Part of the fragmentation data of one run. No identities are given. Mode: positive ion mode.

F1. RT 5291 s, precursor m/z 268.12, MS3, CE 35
strong (>30%): 212.1165
medium (5-30%): 252.1849

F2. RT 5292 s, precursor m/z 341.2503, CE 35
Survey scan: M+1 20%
strong (>30%): 323.2941

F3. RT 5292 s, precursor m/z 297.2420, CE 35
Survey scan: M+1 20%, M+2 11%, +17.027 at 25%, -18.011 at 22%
strong (>30%): 279.1617
medium (5-30%): 239.0505
weak (<5%): 197.2152 225.0215 243.0278 251.1165 261.2552

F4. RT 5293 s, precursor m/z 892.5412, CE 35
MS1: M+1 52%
strong (>30%): 876.3962
medium (5-30%): 305.9043 308.8293 312.8689 447.0421 507.3046 611.4827 684.1736 713.5582 725.2529 831.6614 875.5003
weak (<5%): 265.0556 374.4171 613.3605 832.6716

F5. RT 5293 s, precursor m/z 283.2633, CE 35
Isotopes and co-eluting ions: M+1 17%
strong (>30%): 247.2468 265.2405
medium (5-30%): 100.9209 135.0776 225.1214
weak (<5%): 93.0924 96.9847 111.0476 120.9837 149.0545 155.0085 163.0551 199.2226 205.2010

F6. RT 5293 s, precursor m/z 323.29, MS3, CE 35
strong (>30%): 183.0269 305.3228
medium (5-30%): 94.9884 118.9105 153.2081 155.0800 175.2384 184.7620 197.0690 204.9934 211.3363 219.3396 235.1690 241.1675 245.2970 247.2290 251.2430 277.4552 294.7977 307.5479
weak (<5%): 135.2220 148.8931

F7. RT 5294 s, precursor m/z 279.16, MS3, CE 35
strong (>30%): 221.1378 261.2214
medium (5-30%): 98.9437 122.9782 134.9465 137.0168 147.0530 149.1478 161.0620 164.9582 169.0521 176.9584 182.9564 191.0434 193.1732 203.2549 219.2331 233.1813 237.2690 243.2677
weak (<5%): 151.1173 217.1141

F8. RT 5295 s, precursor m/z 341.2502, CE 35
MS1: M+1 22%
strong (>30%): 323.2880
weak (<5%): 247.2148

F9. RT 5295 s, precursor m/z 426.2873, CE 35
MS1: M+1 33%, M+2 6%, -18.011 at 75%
strong (>30%): 241.0835 407.2920 408.1848 409.2438
medium (5-30%): 137.1058 153.0310 157.1284 177.2038 191.2350 198.2213 213.0549 228.0729 232.7518 279.1403 284.9861 291.2226 303.2023 314.2860 377.2476 382.3993 384.3990
weak (<5%): 395.1577

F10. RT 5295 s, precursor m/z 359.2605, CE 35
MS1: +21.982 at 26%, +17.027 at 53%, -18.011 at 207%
strong (>30%): 341.2366
medium (5-30%): 265.3340
weak (<5%): 323.3294 342.0293

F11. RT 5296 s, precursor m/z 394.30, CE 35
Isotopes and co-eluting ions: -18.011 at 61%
strong (>30%): 345.1442 376.2421 377.2523
medium (5-30%): 168.9524 172.8125 184.9211 193.1034 203.0098 207.0872 209.1694 226.9370 243.2697 300.3193 329.0704 334.2161 339.2434 341.3926 343.2917 348.2255 349.4010 358.3442 363.7418

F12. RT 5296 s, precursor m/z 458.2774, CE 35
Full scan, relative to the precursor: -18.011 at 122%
strong (>30%): 395.3131 405.2286 409.1038 427.0846 440.2034 441.3265
medium (5-30%): 161.0242 172.9369 269.3016 311.0453 325.2095 328.3466 354.6766 364.2453 393.0761 395.9890 400.0217 408.2781 422.2154 423.3304 427.7597 429.7071

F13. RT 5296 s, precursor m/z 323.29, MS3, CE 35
strong (>30%): 183.0975 305.2795
medium (5-30%): 93.1129 121.0693 161.2838 169.0489 193.2336 197.1854 211.1828 215.2751 219.5439 235.1205 245.1914 247.2456 251.5583 255.1190 265.3673 295.3087
weak (<5%): 155.0076 259.3083 267.2998 303.1779

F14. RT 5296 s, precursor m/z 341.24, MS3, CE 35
strong (>30%): 233.2186 247.5396 251.2578 323.2236
medium (5-30%): 108.8388 134.9889 148.9948 158.9249 169.0814 173.1076 183.2613 186.9411 199.1364 235.2701 257.3495 269.3385 273.1982 287.0246 305.4394 313.2068
weak (<5%): 179.2392 281.2084

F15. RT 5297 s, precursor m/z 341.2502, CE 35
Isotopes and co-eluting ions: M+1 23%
strong (>30%): 323.2971
weak (<5%): 157.0277 305.3737

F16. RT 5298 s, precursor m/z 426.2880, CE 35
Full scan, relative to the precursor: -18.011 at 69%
strong (>30%): 408.2511
medium (5-30%): 168.9611 230.0246 271.2472 282.2220 312.0984 357.0704 362.0616 377.0027 388.2877 390.1359 395.2065 407.2789 409.2189
weak (<5%): 264.1361 314.3826 384.8549

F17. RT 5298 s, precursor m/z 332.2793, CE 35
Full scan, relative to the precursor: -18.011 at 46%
strong (>30%): 282.8846 288.1524 297.2842 314.0520 315.1188
medium (5-30%): 123.0048 141.0192 195.1779 238.9127 240.7271 247.1763 253.7331 255.1553 268.0795 269.1844 270.1685 279.1990 286.2645 292.1031 295.9092 316.9597 323.2366

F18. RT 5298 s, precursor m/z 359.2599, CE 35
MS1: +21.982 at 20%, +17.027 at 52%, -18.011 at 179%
strong (>30%): 341.2709
medium (5-30%): 247.2340 251.2964
weak (<5%): 233.2076

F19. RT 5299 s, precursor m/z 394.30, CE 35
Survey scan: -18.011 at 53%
strong (>30%): 376.1630 377.1136
medium (5-30%): 137.1409 174.1928 185.0209 309.3824 358.7723 359.4193
weak (<5%): 246.0743 253.7436 268.3334 282.1691

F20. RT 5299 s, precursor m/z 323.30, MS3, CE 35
strong (>30%): 169.1337 183.1468 197.0590 247.2762 305.2620
medium (5-30%): 135.0189 159.1422 165.0414 171.0950 181.2935 245.2432 277.2707 281.2072 287.1776 295.2172 303.4942
weak (<5%): 131.1580 152.8537 178.5854 187.1932 251.1421 255.2741

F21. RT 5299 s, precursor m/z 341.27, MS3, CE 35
strong (>30%): 231.2761 323.2344
medium (5-30%): 106.9912 149.0263 173.1292 233.2776 251.3823 253.3103 287.0427

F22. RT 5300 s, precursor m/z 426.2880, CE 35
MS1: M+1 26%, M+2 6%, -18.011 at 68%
strong (>30%): 339.4107 380.4171 391.4209 407.7083 408.4584
medium (5-30%): 122.9836 125.1251 157.1572 187.0832 242.1033 245.2485 254.2559 307.8629 320.8580 349.9329 352.0309 357.2089 372.9443 377.2032 396.4816 409.2459 415.9177

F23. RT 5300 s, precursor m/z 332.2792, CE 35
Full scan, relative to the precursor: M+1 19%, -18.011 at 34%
strong (>30%): 183.1062 279.2908 301.1064 314.1846 315.1638
medium (5-30%): 111.0343 123.0411 153.0378 181.0632 188.9603 193.0743 217.9651 221.1240 225.0527 238.1733 241.2929 243.0909 253.8472 255.0220 287.9685 290.9443 297.0355

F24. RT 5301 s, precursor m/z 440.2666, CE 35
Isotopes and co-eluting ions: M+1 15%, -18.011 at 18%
strong (>30%): 332.8060 422.4073
medium (5-30%): 159.0264 160.9808 173.2224 233.2873 269.1911 276.2844 281.1707 309.2556 339.3532 350.1639 352.0732 353.3577 363.9407 387.2729 393.9077 395.1317 399.0985 405.2111 421.6816 423.1894

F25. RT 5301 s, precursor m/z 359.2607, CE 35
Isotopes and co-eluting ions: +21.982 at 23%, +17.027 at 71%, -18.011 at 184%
strong (>30%): 341.3078
medium (5-30%): 251.2945 265.1650
weak (<5%): 247.2729 299.2144

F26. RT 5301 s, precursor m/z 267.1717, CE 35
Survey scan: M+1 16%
strong (>30%): 210.8911
medium (5-30%): 98.8569 154.8749 249.1993

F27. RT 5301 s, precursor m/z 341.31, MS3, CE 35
strong (>30%): 173.0464 247.4486 251.4295 323.2450
medium (5-30%): 123.2476 135.1022 147.0027 148.9927 154.9493 159.1988 178.6084 187.0280 201.1003 233.1006 243.1630 275.1595 285.3555 287.3485 295.3097 323.8493
weak (<5%): 162.8219

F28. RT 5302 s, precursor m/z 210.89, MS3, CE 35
strong (>30%): 154.9057
medium (5-30%): 98.9985

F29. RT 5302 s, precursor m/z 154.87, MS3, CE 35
strong (>30%): 98.8145
medium (5-30%): 113.8217

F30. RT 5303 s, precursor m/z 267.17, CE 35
strong (>30%): 154.8233 210.9094

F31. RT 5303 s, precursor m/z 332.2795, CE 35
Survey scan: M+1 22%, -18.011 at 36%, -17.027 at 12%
strong (>30%): 227.1053 279.3311 286.9788 300.8965 314.0697 315.1858
medium (5-30%): 124.9278 135.1102 149.0927 183.1440 203.0377 205.0435 229.2397 239.0253 241.2514 256.0881 261.0056 282.7121 294.0461 297.3248 308.7392
weak (<5%): 199.1745

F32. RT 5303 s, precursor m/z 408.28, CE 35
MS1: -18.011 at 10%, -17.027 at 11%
strong (>30%): 341.3116 389.6996 390.3605 391.1420
medium (5-30%): 142.8567 158.8001 161.0497 172.0597 173.0507 181.0941 251.1977 260.9298 276.8791 295.3443 318.7450 323.4023 342.7137 349.3364 350.3622 359.3586 373.3791 392.0713

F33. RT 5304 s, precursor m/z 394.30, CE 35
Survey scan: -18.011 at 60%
strong (>30%): 341.4164 352.0779 366.1497 376.1493 377.1234
medium (5-30%): 123.0969 138.9158 201.9088 219.0261 229.0356 345.1348

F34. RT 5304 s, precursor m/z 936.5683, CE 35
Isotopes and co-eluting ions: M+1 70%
strong (>30%): 919.3477
medium (5-30%): 373.2673 403.0285 875.5142 893.9210
weak (<5%): 365.1780 417.0493 507.1971 549.1508 727.2620 743.7547 852.5734 880.6133 918.3447

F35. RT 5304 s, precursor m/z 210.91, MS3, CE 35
strong (>30%): 154.9618
medium (5-30%): 98.9733 154.3530

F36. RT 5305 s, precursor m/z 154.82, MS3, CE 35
strong (>30%): 98.7658
medium (5-30%): 126.9318

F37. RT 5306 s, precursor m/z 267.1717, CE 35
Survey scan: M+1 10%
strong (>30%): 154.8395 210.9923
medium (5-30%): 249.1443

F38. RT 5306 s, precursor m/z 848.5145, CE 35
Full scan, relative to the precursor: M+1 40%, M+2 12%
strong (>30%): 831.3802
medium (5-30%): 265.2275 373.1978 699.4241 727.5585 830.6883
weak (<5%): 443.1536 529.1966 535.4415 549.3948 787.4929

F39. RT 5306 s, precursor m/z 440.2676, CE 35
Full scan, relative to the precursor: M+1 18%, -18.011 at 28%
strong (>30%): 263.1576 404.7870 421.6835 422.3277
medium (5-30%): 163.1051 172.9532 181.1067 187.0576 195.8685 201.0267 267.1939 353.2795 357.1679 380.0917 381.0210 386.2638 391.2666 394.2675 399.0359 409.2989 423.1102 424.3559

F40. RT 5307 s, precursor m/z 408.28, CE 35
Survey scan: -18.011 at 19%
strong (>30%): 341.3790 359.2406 372.9124 390.2841 391.1494
medium (5-30%): 146.9114 197.1683 201.1869 203.1001 218.8806 233.2910 269.0958 279.1581 281.3335 313.3826 318.9500 323.3696 331.2355 348.1826 373.8408 377.0771 377.7880

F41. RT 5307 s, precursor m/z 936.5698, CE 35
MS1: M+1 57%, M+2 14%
strong (>30%): 919.2893
medium (5-30%): 298.9636 373.2706 383.2921 441.1050 471.1159 491.3484 549.0413 815.1201
weak (<5%): 416.6771 529.3058 769.4080

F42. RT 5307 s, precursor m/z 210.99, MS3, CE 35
strong (>30%): 154.9124
medium (5-30%): 98.9602

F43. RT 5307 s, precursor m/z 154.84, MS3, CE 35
strong (>30%): 99.0311

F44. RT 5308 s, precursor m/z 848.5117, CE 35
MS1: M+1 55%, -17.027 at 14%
strong (>30%): 831.5158
medium (5-30%): 417.0294 637.0836 680.4034 727.4129 830.8657
weak (<5%): 313.2903 371.6564 551.3185 578.1816 655.2739 725.4536 743.6614 787.3591 813.4166

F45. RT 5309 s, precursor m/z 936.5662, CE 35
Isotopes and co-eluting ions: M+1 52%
strong (>30%): 815.3254 919.2718
medium (5-30%): 313.2771 327.2589 353.1971 373.1595 436.2521 504.7948 507.1464 593.4634 637.4026 655.4363 743.1436 755.0734 840.9846 875.0213 900.2680
weak (<5%): 262.9878 374.8311 399.2134 488.3392 532.8954

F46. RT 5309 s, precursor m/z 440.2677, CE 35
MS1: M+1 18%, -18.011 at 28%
strong (>30%): 422.0337 423.1277
medium (5-30%): 153.1416 169.1363 183.0323 231.2362 239.0991 253.1248 253.9569 255.3207 281.2836 300.0471 320.3472 340.7706 346.4279 367.0151 378.4459 386.7666 387.3772 394.0900 396.4213 403.9461

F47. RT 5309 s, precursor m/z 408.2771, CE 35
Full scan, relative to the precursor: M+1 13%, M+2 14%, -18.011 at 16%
strong (>30%): 359.1865 390.1870
medium (5-30%): 160.9958 212.1374 221.9961 240.1836 287.9643 341.0639 343.2249 365.2536 372.8623 400.3482
weak (<5%): 201.1940 243.2912 247.2423 296.2764 299.1463 391.2263

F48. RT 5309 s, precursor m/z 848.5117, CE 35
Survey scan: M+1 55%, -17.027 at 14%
strong (>30%): 831.3779 832.3637
medium (5-30%): 265.1063 313.0867 399.2675 539.3044 549.5814 568.3434 681.1511 726.3674 727.4141
weak (<5%): 297.2049 314.1824 351.3224 416.9664 420.6778 524.5441 525.3795 728.4240

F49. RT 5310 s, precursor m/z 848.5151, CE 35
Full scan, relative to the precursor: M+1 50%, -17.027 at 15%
strong (>30%): 831.3946
medium (5-30%): 312.8151 373.2110 727.5461 813.3029
weak (<5%): 265.2026 311.0791 639.2807 664.9942 743.5123 750.3240

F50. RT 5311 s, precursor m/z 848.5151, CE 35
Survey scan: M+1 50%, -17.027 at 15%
strong (>30%): 831.3985 832.3576
medium (5-30%): 415.3391 418.2131 611.1519 637.0043 727.4158 728.2568 787.1976 830.7835
weak (<5%): 249.0000 311.9747 373.2733 373.9938 489.4396 508.2073 593.0523

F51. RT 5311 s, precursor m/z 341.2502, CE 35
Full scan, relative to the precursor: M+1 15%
strong (>30%): 325.2320
medium (5-30%): 189.2175 301.2933
weak (<5%): 248.9694 307.3812

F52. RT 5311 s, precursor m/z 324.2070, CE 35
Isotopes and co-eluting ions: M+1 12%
strong (>30%): 268.1689

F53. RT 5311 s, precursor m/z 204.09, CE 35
strong (>30%): 114.0134 125.9836 143.9742 167.9987 185.9423
medium (5-30%): 95.9331 137.9433 144.9943 149.9185 155.9291 161.9440
weak (<5%): 126.9766

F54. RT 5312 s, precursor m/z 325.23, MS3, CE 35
strong (>30%): 307.2625
medium (5-30%): 92.8680 129.0797 131.0351 155.3423 156.8173 205.2110 207.2611 247.0785 248.4565 249.2810 265.2810 269.3168 270.8849 279.0850 289.2972 297.5105
weak (<5%): 143.0362 169.2634 182.7322 184.9328 283.3222

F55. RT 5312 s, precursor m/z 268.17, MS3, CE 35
strong (>30%): 212.1118
weak (<5%): 120.1234 252.1416

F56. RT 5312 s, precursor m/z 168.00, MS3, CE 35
strong (>30%): 110.0088 126.0051 150.0399
medium (5-30%): 79.9603 109.0532
weak (<5%): 138.0536

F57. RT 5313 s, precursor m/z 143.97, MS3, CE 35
strong (>30%): 126.0030

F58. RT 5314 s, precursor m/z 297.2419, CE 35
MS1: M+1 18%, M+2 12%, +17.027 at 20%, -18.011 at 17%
strong (>30%): 279.2809
medium (5-30%): 239.1858 261.1596
weak (<5%): 197.0961 225.0105 232.9489 237.2203 243.2212

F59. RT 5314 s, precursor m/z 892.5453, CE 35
strong (>30%): 875.4648
medium (5-30%): 327.0975 397.0952 398.9150 549.0728 572.7689 699.3795 758.9310 771.0920 771.8542 831.6465

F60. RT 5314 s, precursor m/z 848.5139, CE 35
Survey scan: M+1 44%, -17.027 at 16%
strong (>30%): 831.3797 832.3572
medium (5-30%): 373.1584 727.0509
weak (<5%): 311.1166 417.0128 524.4602 725.4354

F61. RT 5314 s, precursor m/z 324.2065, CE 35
strong (>30%): 268.1613
weak (<5%): 212.0912

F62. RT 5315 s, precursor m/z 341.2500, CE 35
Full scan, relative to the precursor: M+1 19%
strong (>30%): 325.3693
medium (5-30%): 307.2377 324.6956
weak (<5%): 301.2651

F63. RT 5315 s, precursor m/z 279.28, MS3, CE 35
strong (>30%): 203.2196 221.1024 261.3864
medium (5-30%): 81.0287 119.0717 123.1191 133.0086 134.8967 147.1481 149.2044 151.0648 168.9074 175.0104 177.3201 183.0970 193.1424 194.9229 197.1388 219.0576 235.5268 243.2319 251.1596

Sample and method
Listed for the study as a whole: food metagenome, blank sample
Mass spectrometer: LTQ-FT (Thermo Fisher Scientific)
Sample: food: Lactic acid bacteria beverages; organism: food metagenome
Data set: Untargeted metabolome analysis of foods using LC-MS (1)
